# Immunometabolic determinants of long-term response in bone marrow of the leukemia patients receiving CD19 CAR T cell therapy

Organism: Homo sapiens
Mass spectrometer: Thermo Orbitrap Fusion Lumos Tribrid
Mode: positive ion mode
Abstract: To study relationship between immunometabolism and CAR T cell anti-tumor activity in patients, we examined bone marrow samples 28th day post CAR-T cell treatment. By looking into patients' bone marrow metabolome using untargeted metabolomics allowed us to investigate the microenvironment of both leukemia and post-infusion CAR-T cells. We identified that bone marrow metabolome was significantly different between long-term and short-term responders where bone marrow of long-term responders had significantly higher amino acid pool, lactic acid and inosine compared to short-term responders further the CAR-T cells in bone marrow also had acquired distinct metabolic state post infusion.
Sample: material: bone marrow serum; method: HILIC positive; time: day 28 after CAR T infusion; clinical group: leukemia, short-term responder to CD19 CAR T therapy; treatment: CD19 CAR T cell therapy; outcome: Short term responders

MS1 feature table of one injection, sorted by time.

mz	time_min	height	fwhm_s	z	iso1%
476.306	1.95	2.4e5	11	-	-
236.128	1.96	1.5e5	12	-	-
319.284	1.97	1.6e5	89	-	-
310.201	1.98	1.8e5	34	-	-
296.258	1.98	1.5e5	31	-	-
156.068	1.99	1.9e5	21	-	-
214.144	1.99	1.5e5	26	-	-
491.373	1.99	1.5e5	11	-	-
97.040	2.00	2.6e5	35	-	-
271.014	2.01	8.0e5	33	-	-
250.025	2.01	5.6e5	107	-	-
126.972	2.01	1.9e5	39	-	-
547.218	2.02	2.6e5	29	1	40
198.149	2.02	2.3e5	70	-	-
322.025	2.03	2.0e5	12	-	-
250.144	2.03	1.9e5	86	-	-
137.071	2.04	8.9e5	27	-	-
249.185	2.04	5.3e5	23	1	19
178.291	2.04	4.7e5	4	-	-
208.999	2.05	3.0e5	114	-	-
177.066	2.06	1.4e6	10	-	-
312.065	2.06	4.8e5	11	-	-
108.044	2.06	2.8e5	10	-	-
212.991	2.06	2.0e5	59	-	-
210.009	2.07	4.3e5	106	-	-
136.039	2.07	3.7e5	10	-	-
135.080	2.07	1.5e5	11	-	-
157.076	2.08	7.8e5	42	-	-
174.149	2.08	4.0e5	6	-	-
412.321	2.08	2.0e5	4	-	-
268.999	2.08	1.6e5	7	-	-
97.076	2.09	8.2e5	6	-	-
100.076	2.10	8.5e5	31	-	-
120.044	2.10	1.6e5	35	-	-
122.081	2.10	1.6e5	42	-	-
130.065	2.11	1.6e6	19	-	-
155.053	2.11	2.1e5	12	-	-
178.069	2.11	1.9e5	11	-	-
227.201	2.11	1.5e5	44	-	-
300.134	2.12	1.7e6	35	-	-
160.097	2.12	3.1e5	10	-	-
114.091	2.14	1.1e6	8	-	-
255.113	2.14	5.8e5	31	1	24
129.066	2.15	4.1e5	16	-	-
301.138	2.15	3.0e5	32	-	-
84.044	2.15	2.1e5	14	-	-
211.997	2.15	1.8e5	3	-	-
360.238	2.15	1.5e5	13	-	-
183.113	2.16	2.4e5	13	-	-
180.102	2.16	1.9e5	22	-	-
353.324	2.16	1.6e5	57	-	-
336.311	2.17	1.8e5	51	-	-
124.087	2.18	1.2e6	4	-	-
222.096	2.18	5.7e5	40	-	-
168.982	2.18	4.0e5	97	-	-
427.361	2.18	2.6e5	74	-	-
312.223	2.18	2.5e5	9	-	-
137.079	2.18	2.0e5	7	-	-
207.124	2.18	2.0e5	23	-	-
214.987	2.18	2.0e5	47	-	-
132.044	2.19	6.2e5	32	-	-
176.090	2.19	3.6e5	24	-	-
203.081	2.19	3.0e5	22	-	-
171.055	2.19	1.8e5	30	-	-
192.085	2.19	1.8e5	18	-	-
534.256	2.19	1.5e5	12	-	-
225.135	2.20	2.2e5	76	-	-
124.076	2.20	2.1e5	39	-	-
131.068	2.21	2.1e5	25	-	-
211.993	2.22	5.3e5	90	-	-
104.992	2.22	3.9e5	12	-	-
264.173	2.22	3.5e5	14	-	-
264.181	2.22	1.7e5	9	-	-
174.055	2.22	1.6e5	38	-	-
186.222	2.23	1.9e5	18	-	-
96.044	2.23	1.9e5	18	-	-
124.087	2.24	1.5e6	3	-	-
251.175	2.24	4.2e5	15	-	-
680.480	2.24	2.0e5	13	-	-
298.097	2.24	1.7e5	8	-	-
191.082	2.25	1.1e6	23	-	-
174.079	2.26	3.6e5	20	-	-
606.286	2.26	1.8e5	19	-	-
263.147	2.26	1.6e5	17	-	-
349.137	2.26	1.5e5	43	-	-
146.980	2.27	8.8e5	63	-	-
268.998	2.27	2.1e5	7	-	-
547.358	2.27	1.9e5	76	-	-
178.086	2.27	6.2e5	7	-	-
146.060	2.29	1.4e6	58	-	-
318.161	2.29	3.0e5	18	-	-
172.087	2.29	2.8e5	24	-	-
186.993	2.29	2.4e5	67	-	-
355.952	2.29	1.6e5	34	-	-
97.076	2.31	8.7e5	17	-	-
307.140	2.31	7.1e5	17	1	19
178.287	2.31	4.8e5	5	-	-
128.071	2.31	2.5e5	61	-	-
318.134	2.31	1.8e5	6	-	-
146.081	2.32	4.5e5	9	-	-
158.060	2.33	4.8e5	62	-	-
569.343	2.34	1.6e5	76	-	-
114.091	2.35	1.1e6	16	-	-
102.055	2.35	2.0e5	20	-	-
147.063	2.35	1.7e5	36	-	-
147.076	2.36	9.1e5	18	-	-
324.217	2.36	1.8e5	7	-	-
86.060	2.37	8.1e5	19	-	-
151.061	2.37	2.6e5	12	-	-
396.199	2.37	1.7e5	31	-	-
214.180	2.37	1.5e5	50	-	-
282.279	2.39	3.2e5	51	-	-
300.290	2.40	1.9e5	56	-	-
98.060	2.40	1.6e5	12	-	-
254.108	2.40	1.5e5	12	-	-
116.071	2.41	1.3e6	9	-	-
300.217	2.41	5.7e5	8	-	-
150.058	2.42	3.9e5	16	-	-
294.026	2.43	1.6e5	14	-	-
276.196	2.44	2.5e5	19	-	-
142.123	2.44	2.4e5	24	-	-
248.010	2.45	3.5e5	13	-	-
161.071	2.45	3.0e5	57	-	-
162.055	2.46	1.7e5	40	-	-
276.098	2.48	7.1e5	31	-	-
233.993	2.48	3.8e5	21	-	-
165.983	2.49	2.7e5	45	-	-
261.131	2.49	2.0e5	16	-	-
327.251	2.49	1.7e5	17	-	-
160.965	2.50	3.9e5	17	-	-
121.072	2.50	2.1e5	9	-	-
247.026	2.50	1.9e5	13	-	-
339.345	2.50	1.6e5	22	-	-
213.113	2.52	2.4e5	45	-	-
175.050	2.53	1.8e5	15	-	-
288.037	2.53	1.8e5	9	-	-
211.169	2.53	1.5e5	35	-	-
229.999	2.53	6.9e5	13	-	-
338.342	2.53	6.4e5	22	-	-
211.004	2.53	3.2e5	11	-	-
220.099	2.53	1.8e5	23	-	-
421.233	2.53	1.6e5	13	-	-
271.025	2.54	1.3e6	14	1	14
97.076	2.54	9.3e5	17	-	-
178.287	2.54	5.0e5	5	-	-
177.139	2.54	3.6e5	131	-	-
222.149	2.54	1.9e5	28	-	-
491.283	2.55	1.8e5	88	-	-
313.235	2.56	2.0e5	17	-	-
578.254	2.56	1.7e5	41	-	-
217.105	2.57	5.1e5	18	-	-
104.107	2.57	2.9e5	11	-	-
156.113	2.58	6.7e5	16	-	-
290.269	2.58	1.8e5	60	-	-
277.129	2.58	1.8e5	19	-	-
229.199	2.59	2.3e5	47	-	-
534.256	2.59	1.5e5	11	-	-
350.158	2.60	4.1e5	128	-	-
173.132	2.61	2.2e5	50	-	-
174.149	2.61	2.2e5	8	-	-
193.163	2.61	2.1e5	9	-	-
161.092	2.61	1.5e5	12	-	-
170.071	2.62	8.7e5	46	-	-
208.170	2.62	4.2e5	127	-	-
330.157	2.62	2.0e5	17	-	-
238.191	2.62	1.5e5	32	-	-
227.009	2.63	1.7e5	40	-	-
147.055	2.64	1.2e6	63	-	-
193.006	2.64	1.9e5	86	-	-
152.047	2.64	1.9e5	35	-	-
148.097	2.65	4.3e5	82	-	-
264.173	2.65	3.9e5	41	-	-
261.160	2.65	3.8e5	120	-	-
106.086	2.65	2.8e5	64	-	-
285.123	2.65	2.7e5	23	-	-
234.087	2.65	2.0e5	30	-	-
396.199	2.66	1.8e5	39	-	-
214.144	2.66	1.8e5	62	-	-
230.004	2.67	2.2e5	16	-	-
676.546	2.67	1.6e5	43	-	-
217.085	2.67	1.6e5	29	-	-
178.290	2.69	4.7e5	12	-	-
581.239	2.69	1.7e5	25	-	-
166.086	2.71	1.7e5	24	-	-
228.232	2.73	3.2e5	17	-	-
270.243	2.73	1.7e5	98	-	-
167.056	2.74	4.2e5	10	-	-
133.076	2.74	2.2e5	58	-	-
214.253	2.74	1.6e5	39	-	-
280.137	2.75	6.3e5	40	-	-
134.096	2.75	1.5e5	112	-	-
264.176	2.76	4.5e5	47	-	-
397.963	2.76	3.5e5	90	-	-
113.035	2.76	3.0e5	12	-	-
97.040	2.76	2.4e5	45	-	-
286.098	2.76	2.2e5	24	-	-
156.102	2.77	8.8e5	15	1	11
191.143	2.77	2.3e5	46	-	-
174.112	2.78	1.4e6	14	-	-
114.091	2.78	1.3e6	10	1	9
